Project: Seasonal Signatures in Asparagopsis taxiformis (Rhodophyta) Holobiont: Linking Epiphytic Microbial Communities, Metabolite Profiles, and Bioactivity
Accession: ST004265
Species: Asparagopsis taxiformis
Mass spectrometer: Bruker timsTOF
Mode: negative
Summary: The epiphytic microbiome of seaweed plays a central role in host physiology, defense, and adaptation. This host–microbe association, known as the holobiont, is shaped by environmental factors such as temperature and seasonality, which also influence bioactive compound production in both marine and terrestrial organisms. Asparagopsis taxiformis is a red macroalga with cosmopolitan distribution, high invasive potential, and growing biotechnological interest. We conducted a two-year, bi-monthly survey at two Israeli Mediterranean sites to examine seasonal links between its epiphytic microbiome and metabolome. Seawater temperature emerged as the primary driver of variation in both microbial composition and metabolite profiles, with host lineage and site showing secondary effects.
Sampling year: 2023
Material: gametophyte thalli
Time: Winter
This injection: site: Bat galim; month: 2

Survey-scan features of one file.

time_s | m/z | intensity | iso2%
411 | 444.812 | 4.3e3 | -
411 | 495.732 | 4.2e3 | -
411 | 560.716 | 4.1e3 | -
411 | 642.574 | 3.4e3 | -
411 | 656.650 | 3.2e3 | -
411 | 366.884 | 3.1e3 | -
411 | 652.651 | 3.0e3 | -
411 | 602.667 | 2.9e3 | -
411 | 612.657 | 2.5e3 | -
411 | 572.742 | 2.5e3 | -
411 | 260.842 | 2.0e3 | -
411 | 270.824 | 2.0e3 | -
411 | 144.965 | 1.6e3 | -
411 | 528.679 | 1.5e3 | -
411 | 626.671 | 1.3e3 | -
412 | 247.098 | 2.7e3 | -
414 | 500.804 | 3.4e3 | -
414 | 258.844 | 2.6e3 | -
414 | 402.746 | 2.1e3 | -
414 | 660.657 | 2.0e3 | -
414 | 256.846 | 1.5e3 | -
415 | 494.809 | 4.1e3 | -
415 | 284.841 | 3.1e3 | -
415 | 482.790 | 3.0e3 | -
415 | 484.789 | 2.8e3 | -
415 | 288.837 | 2.8e3 | -
415 | 748.525 | 2.1e3 | -
415 | 240.752 | 1.3e3 | -
416 | 432.226 | 4.1e3 | -
416 | 744.806 | 2.4e3 | -
416 | 746.804 | 2.1e3 | -
416 | 114.934 | 1.1e3 | -
417 | 309.175 | 4.2e3 | -
417 | 494.633 | 2.0e3 | -
417 | 570.759 | 1.8e3 | -
417 | 166.957 | 1.2e3 | -
419 | 320.845 | 3.8e3 | -
419 | 316.850 | 3.4e3 | -
419 | 602.600 | 3.2e3 | -
419 | 596.605 | 3.0e3 | -
419 | 816.772 | 1.7e3 | -
419 | 814.772 | 1.7e3 | -
419 | 622.659 | 1.6e3 | -
420 | 305.216 | 4.5e3 | -
420 | 562.583 | 4.1e3 | -
420 | 344.937 | 3.6e3 | -
420 | 540.734 | 2.6e3 | -
420 | 544.730 | 2.3e3 | -
420 | 140.978 | 2.2e3 | -
420 | 350.871 | 1.2e3 | -
422 | 570.981 | 5.2e3 | -
422 | 560.585 | 4.1e3 | -
422 | 340.940 | 3.4e3 | -
422 | 572.979 | 2.3e3 | -
422 | 162.960 | 2.3e3 | -
423 | 568.982 | 2.9e3 | -
423 | 219.103 | 2.1e3 | -
423 | 244.907 | 1.7e3 | -
424 | 640.511 | 1.4e3 | -
425 | 353.201 | 2.1e3 | -
426 | 441.671 | 4.7e3 | -
426 | 443.669 | 3.8e3 | -
426 | 447.746 | 3.5e3 | -
426 | 439.674 | 3.5e3 | -
426 | 445.747 | 3.4e3 | -
426 | 527.672 | 3.0e3 | -
426 | 566.771 | 2.1e3 | -
426 | 360.755 | 2.0e3 | -
426 | 294.762 | 1.7e3 | -
426 | 320.760 | 1.7e3 | -
428 | 296.760 | 3.0e3 | -
428 | 564.773 | 2.9e3 | -
428 | 298.758 | 2.8e3 | -
428 | 562.773 | 2.2e3 | -
428 | 178.844 | 2.1e3 | -
428 | 118.912 | 1.8e3 | -
429 | 848.351 | 5.4e3 | -
429 | 242.830 | 5.3e3 | -
429 | 246.827 | 5.2e3 | -
429 | 684.504 | 3.3e3 | -
431 | 330.744 | 5.1e3 | -
431 | 332.742 | 4.3e3 | -
431 | 672.518 | 2.2e3 | -
433 | 628.769 | 5.4e3 | -
433 | 351.219 | 5.2e3 | -
433 | 197.155 | 4.4e3 | -
433 | 626.768 | 3.3e3 | -
433 | 630.767 | 3.2e3 | -
433 | 254.750 | 2.4e3 | -
434 | 688.655 | 4.8e3 | -
434 | 294.744 | 4.1e3 | -
434 | 420.660 | 3.8e3 | -
434 | 686.658 | 3.5e3 | -
434 | 690.653 | 3.5e3 | -
434 | 248.756 | 2.8e3 | -
434 | 296.742 | 2.8e3 | -
434 | 366.728 | 2.5e3 | -
434 | 319.231 | 2.4e3 | -
434 | 508.657 | 1.9e3 | -
434 | 644.706 | 1.9e3 | -
